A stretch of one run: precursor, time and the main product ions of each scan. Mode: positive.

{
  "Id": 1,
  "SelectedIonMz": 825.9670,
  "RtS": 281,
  "peaks": [[250.7988, 106], [307.1096, 126], [350.9358, 95], [366.9659, 98], [448.9711, 97], [467.4449, 104], [525.9348, 85], [581.9277, 145], [589.9902, 79], [606.8659, 95], [622.6978, 82], [669.3069, 93], [675.9641, 88], [689.9984, 84], [710.9045, 104], [822.0111, 107], [823.0198, 162], [825.9633, 999]]
}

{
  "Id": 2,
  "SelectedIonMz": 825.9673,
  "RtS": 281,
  "peaks": [[366.9584, 84], [487.0075, 81], [519.0972, 81], [537.9670, 77], [576.7139, 78], [581.9490, 96], [588.4143, 110], [589.7350, 75], [628.8151, 79], [696.9641, 94], [713.4781, 75], [752.4048, 87], [810.4709, 104], [817.7156, 75], [821.9920, 77], [822.9980, 99], [824.0538, 83], [825.9646, 999]]
}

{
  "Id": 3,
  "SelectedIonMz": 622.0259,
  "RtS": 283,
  "peaks": [[228.8941, 101], [236.9981, 93], [284.9904, 87], [331.2289, 106], [354.9342, 68], [364.8950, 92], [391.0370, 74], [394.8860, 85], [398.1490, 78], [412.0081, 124], [425.1883, 70], [452.8004, 82], [460.9562, 83], [467.9368, 84], [474.8068, 75], [477.9829, 101], [540.0118, 185], [622.0298, 999]]
}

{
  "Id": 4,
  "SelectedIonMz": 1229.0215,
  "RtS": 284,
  "peaks": [[303.0175, 151], [439.1053, 85], [517.8193, 145], [531.1519, 151], [576.8878, 91], [664.8038, 116], [797.0251, 120], [800.8907, 98], [888.6803, 105], [901.0884, 107], [943.9933, 223], [944.0419, 123], [1004.9084, 96], [1029.5822, 88], [1083.9066, 101], [1084.6547, 102], [1137.1208, 90], [1229.0140, 999]]
}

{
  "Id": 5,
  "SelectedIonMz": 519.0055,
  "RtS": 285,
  "peaks": [[198.9933, 328], [213.1046, 219], [247.0842, 247], [377.9884, 236], [386.4778, 999], [395.4781, 497], [408.7217, 253], [424.4758, 825], [432.9990, 309], [442.4825, 438], [445.4598, 250], [451.9987, 412], [454.8689, 225], [462.5201, 222], [480.4827, 449], [489.4809, 233], [498.4814, 239], [516.2527, 275]]
}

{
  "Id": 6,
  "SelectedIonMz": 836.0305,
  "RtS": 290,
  "peaks": [[355.9833, 147], [365.1161, 142], [420.9420, 200], [436.9008, 189], [474.7223, 166], [558.2851, 133], [587.2052, 129], [595.1404, 124], [617.9369, 139], [630.0213, 113], [637.0176, 133], [638.7214, 156], [720.9214, 182], [795.3840, 109], [807.9995, 999], [809.0015, 189], [810.0138, 136], [836.0280, 454]]
}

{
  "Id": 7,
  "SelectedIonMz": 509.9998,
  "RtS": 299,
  "peaks": [[209.1382, 438], [218.1539, 579], [236.9549, 620], [304.0832, 532], [314.9685, 544], [325.1598, 556], [335.0302, 579], [368.9726, 715], [395.9860, 438], [412.7093, 426], [424.4703, 839], [425.5001, 544], [431.0111, 550], [431.0522, 639], [449.0293, 573], [451.5096, 999], [480.4826, 514], [498.9826, 426]]
}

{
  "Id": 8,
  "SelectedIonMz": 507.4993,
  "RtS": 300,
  "peaks": [[239.0638, 200], [259.0673, 400], [265.9631, 237], [274.9140, 225], [289.8918, 290], [319.9333, 244], [352.9518, 219], [355.1064, 247], [375.9545, 321], [377.4642, 556], [395.4778, 337], [404.4909, 303], [422.8500, 237], [424.4682, 874], [433.4882, 371], [442.4866, 999], [451.4745, 240], [489.4846, 353]]
}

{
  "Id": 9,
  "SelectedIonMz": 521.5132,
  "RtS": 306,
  "peaks": [[287.0078, 130], [302.8700, 111], [312.9583, 141], [323.0168, 85], [360.9859, 138], [368.9740, 184], [376.9670, 99], [386.4759, 999], [395.4854, 570], [433.9395, 125], [441.9821, 101], [442.4895, 135], [443.0109, 111], [444.8974, 85], [451.4881, 172], [465.1187, 89], [482.9417, 87], [505.2433, 89]]
}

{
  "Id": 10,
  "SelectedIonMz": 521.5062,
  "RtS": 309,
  "peaks": [[202.9405, 604], [251.2069, 562], [319.1840, 571], [321.9674, 638], [323.1139, 571], [328.2741, 839], [332.8795, 571], [348.9834, 823], [356.9869, 596], [394.8180, 747], [398.9497, 546], [401.0488, 537], [410.8573, 730], [433.9301, 756], [453.9578, 999], [459.9890, 646], [475.0134, 537], [487.0822, 537]]
}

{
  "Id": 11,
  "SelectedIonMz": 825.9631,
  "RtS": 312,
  "peaks": [[289.9133, 68], [295.1931, 72], [326.0935, 64], [426.9041, 70], [445.1201, 71], [542.7481, 70], [584.9693, 113], [591.1496, 94], [598.7680, 87], [620.9598, 68], [624.9892, 72], [693.9540, 99], [743.0241, 97], [746.6758, 68], [769.0740, 65], [822.0247, 133], [823.0157, 153], [825.9658, 999]]
}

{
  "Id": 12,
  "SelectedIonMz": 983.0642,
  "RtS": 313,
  "peaks": [[247.0599, 87], [280.2625, 86], [388.9925, 108], [403.0970, 104], [413.4263, 96], [427.9327, 82], [446.9524, 175], [520.8647, 85], [617.8107, 84], [626.7920, 104], [675.7130, 99], [688.9450, 94], [831.2291, 130], [848.9176, 110], [883.9437, 103], [922.0076, 999], [924.0161, 106], [943.9764, 89]]
}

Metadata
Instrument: maXis
Sample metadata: method: C18 reversed phase, ESI, maXis Q-TOF; run type: blank
Data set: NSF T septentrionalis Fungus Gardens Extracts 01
